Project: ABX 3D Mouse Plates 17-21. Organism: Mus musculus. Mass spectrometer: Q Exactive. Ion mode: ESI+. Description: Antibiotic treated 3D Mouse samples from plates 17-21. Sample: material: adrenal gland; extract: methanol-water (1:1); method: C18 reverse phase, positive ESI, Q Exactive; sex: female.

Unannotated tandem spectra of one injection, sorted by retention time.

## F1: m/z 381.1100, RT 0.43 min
w [0-5%] at m/z 62.9194; 86.0964; 118.8483; 284.2454.
m [5-20%] at m/z 76.0218; 162.0209.
s [20-50%] at m/z 179.0485.
vs [50-100%] at m/z 202.0474.

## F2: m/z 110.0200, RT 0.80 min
w [0-5%] at m/z 70.9421; 73.9378; 81.0334; 90.9480.
m [5-20%] at m/z 69.9343; 72.9373; 77.9989; 88.0043; 96.0093.
vs [50-100%] at m/z 87.0041.

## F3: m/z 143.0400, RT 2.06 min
w [0-5%] at m/z 60.9580; 60.9869; 120.9651.
m [5-20%] at m/z 78.9973; 102.0129; 102.9701; 118.9674.
s [20-50%] at m/z 97.0076.
vs [50-100%] at m/z 84.9598; 120.0236.

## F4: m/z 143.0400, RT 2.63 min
w [0-5%] at m/z 60.9581; 60.9869.
m [5-20%] at m/z 78.9974; 102.0129; 102.9702; 118.9677; 120.9648.
s [20-50%] at m/z 84.9598; 97.0076.
vs [50-100%] at m/z 120.0236.

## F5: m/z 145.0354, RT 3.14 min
w [0-5%] at m/z 62.9295; 78.9972; 103.9554; 104.0085; 120.9649; 126.9555.
m [5-20%] at m/z 84.9598; 97.0076; 121.9662.
vs [50-100%] at m/z 122.0192.

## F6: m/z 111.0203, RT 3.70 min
m [5-20%] at m/z 55.9349; 88.9525; 89.0019.
s [20-50%] at m/z 69.9343; 70.9421; 87.0041; 88.9684; 97.0095.
vs [50-100%] at m/z 70.9582; 88.0043.

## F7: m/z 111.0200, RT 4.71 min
m [5-20%] at m/z 77.9990; 88.9524.
s [20-50%] at m/z 69.9343; 70.9421; 88.9685; 89.0019; 97.0095.
vs [50-100%] at m/z 70.9582; 87.0041; 88.0043.

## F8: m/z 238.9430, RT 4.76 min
m [5-20%] at m/z 57.0709; 179.1262; 187.8832; 210.9224; 227.0842.
s [20-50%] at m/z 192.9117.
vs [50-100%] at m/z 178.1227.

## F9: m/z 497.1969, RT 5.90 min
m [5-20%] at m/z 344.1976; 480.1913.
s [20-50%] at m/z 136.9315; 154.9415; 172.9523; 210.9681; 228.9788; 497.1980.
vs [50-100%] at m/z 343.1948; 479.1873.

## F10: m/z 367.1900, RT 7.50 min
s [20-50%] at m/z 116.9720; 116.9843; 131.0001; 158.9955; 177.0058.
vs [50-100%] at m/z 173.0111; 174.9900; 189.0060; 303.1462; 321.1573.

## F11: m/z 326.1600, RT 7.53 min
w [0-5%] at m/z 185.1532.
m [5-20%] at m/z 62.0606; 234.9022; 243.8858; 262.8968; 279.9076.
s [20-50%] at m/z 116.9719; 238.8791.
vs [50-100%] at m/z 233.9005; 261.8951.

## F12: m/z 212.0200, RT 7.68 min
w [0-5%] at m/z 147.9446; 148.9436.
m [5-20%] at m/z 121.9570; 137.9678; 143.0001; 170.9953.
s [20-50%] at m/z 119.9570; 128.9508; 146.9609.
vs [50-100%] at m/z 189.0057.

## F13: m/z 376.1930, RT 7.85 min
w [0-5%] at m/z 55.9350; 72.9374; 237.0580.
m [5-20%] at m/z 331.1349; 333.1514; 334.1668; 336.1692.
vs [50-100%] at m/z 335.1668.

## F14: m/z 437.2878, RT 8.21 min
s [20-50%] at m/z 173.0108; 174.9903; 177.0053; 313.1649; 437.2892.
vs [50-100%] at m/z 189.0056; 331.1774; 332.1809; 333.1728; 349.1887.

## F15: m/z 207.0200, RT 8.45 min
w [0-5%] at m/z 156.9910.
m [5-20%] at m/z 116.9724; 165.9911; 184.0016.
s [20-50%] at m/z 133.9747.
vs [50-100%] at m/z 115.9641.

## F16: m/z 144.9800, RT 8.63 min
w [0-5%] at m/z 120.9649; 144.9821.
m [5-20%] at m/z 62.9295; 103.9556.
vs [50-100%] at m/z 121.9662.

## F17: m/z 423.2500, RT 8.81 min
s [20-50%] at m/z 158.9952; 203.0209; 333.1311; 377.2190.
vs [50-100%] at m/z 173.0109; 174.9899; 177.0061; 189.0054; 341.2004; 359.2094.

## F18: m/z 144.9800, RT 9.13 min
w [0-5%] at m/z 120.9649; 144.9821.
m [5-20%] at m/z 103.9555.
s [20-50%] at m/z 62.9294.
vs [50-100%] at m/z 121.9661.

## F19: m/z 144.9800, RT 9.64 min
w [0-5%] at m/z 120.9650; 144.9824.
m [5-20%] at m/z 103.9556.
s [20-50%] at m/z 62.9295.
vs [50-100%] at m/z 121.9662.

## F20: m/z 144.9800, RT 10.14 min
w [0-5%] at m/z 144.9824.
m [5-20%] at m/z 103.9556.
s [20-50%] at m/z 62.9295.
vs [50-100%] at m/z 121.9662.

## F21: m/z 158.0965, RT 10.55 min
w [0-5%] at m/z 142.1104.
m [5-20%] at m/z 102.0914; 117.9593.
s [20-50%] at m/z 90.9765.
vs [50-100%] at m/z 158.0964.

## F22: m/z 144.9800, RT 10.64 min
m [5-20%] at m/z 62.9295; 103.9556; 144.9823.
vs [50-100%] at m/z 121.9662.

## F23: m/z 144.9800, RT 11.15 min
w [0-5%] at m/z 144.9822.
m [5-20%] at m/z 62.9294; 103.9555.
vs [50-100%] at m/z 121.9661.
